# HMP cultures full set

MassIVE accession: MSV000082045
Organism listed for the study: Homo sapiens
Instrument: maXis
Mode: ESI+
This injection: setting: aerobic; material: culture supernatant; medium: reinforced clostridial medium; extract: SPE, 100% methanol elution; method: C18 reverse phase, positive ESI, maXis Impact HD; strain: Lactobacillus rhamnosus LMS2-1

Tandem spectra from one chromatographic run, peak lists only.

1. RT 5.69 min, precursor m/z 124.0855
76.0229 11
84.9600 5
106.0672 8
107.0596 8
124.0857 100

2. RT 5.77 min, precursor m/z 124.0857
78.0382 8
79.0546 6
90.9458 6
96.0546 5
124.0881 100

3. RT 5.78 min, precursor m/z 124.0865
84.0493 9
84.9590 12
102.9736 7
124.0883 100

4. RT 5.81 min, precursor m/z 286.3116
110.9752 10
116.0672 5
126.0900 11
146.8616 6
149.0063 9
174.9647 7
182.9627 6
189.1282 8
200.8624 8
204.8939 7
217.0427 8
218.8634 16
220.8157 5
227.0717 6
229.9745 6
244.9975 8
255.2048 9
286.3099 100

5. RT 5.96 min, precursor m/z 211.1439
86.0961 12
99.9897 8
114.0924 9
138.1217 9
151.0859 8
154.0708 14
155.0607 5
155.0811 8
165.0669 6
169.0688 11
170.9902 9
171.0698 9
196.9168 8
211.1454 100

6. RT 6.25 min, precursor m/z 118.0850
75.9344 7
76.9331 14
94.9434 15
104.8783 5
104.9395 5
113.9648 12
118.0855 100

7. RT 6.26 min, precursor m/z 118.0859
76.9277 6
90.0457 10
115.9617 9
118.0841 100

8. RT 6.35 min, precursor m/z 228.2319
87.1002 5
107.0486 4
115.9624 5
116.9843 5
125.1053 8
129.9478 7
132.1062 7
186.9788 5
204.8893 7
210.2261 7
228.2351 100

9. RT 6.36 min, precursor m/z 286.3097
97.0989 6
115.9639 12
122.1041 9
149.0101 5
151.0005 8
156.8890 9
215.9053 14
220.8867 7
224.9579 7
231.1337 7
231.8815 4
242.1278 6
243.8800 6
250.0003 6
283.9028 8
286.3109 100

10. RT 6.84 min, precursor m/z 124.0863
102.9505 5
124.0858 100

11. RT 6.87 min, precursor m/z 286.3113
101.9440 8
116.9697 8
126.9681 8
146.0788 6
148.9598 6
172.9065 8
197.9171 6
210.8875 10
220.8684 15
233.9031 7
234.8547 7
235.8945 7
243.8964 7
245.8743 9
250.8965 6
256.8873 7
261.8977 8
264.8933 6
275.9186 5
279.9034 7
284.2946 43
286.3103 100

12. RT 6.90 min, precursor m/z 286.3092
85.1026 5
97.0670 5
97.1017 5
118.0412 4
118.9602 4
127.1551 4
148.9579 3
160.9518 5
171.9764 6
210.8822 7
221.1924 5
223.8669 4
230.8623 6
230.8892 5
233.9021 4
234.9055 5
244.1283 4
247.8878 5
261.8900 5
262.9121 7
284.2975 13
286.3114 100
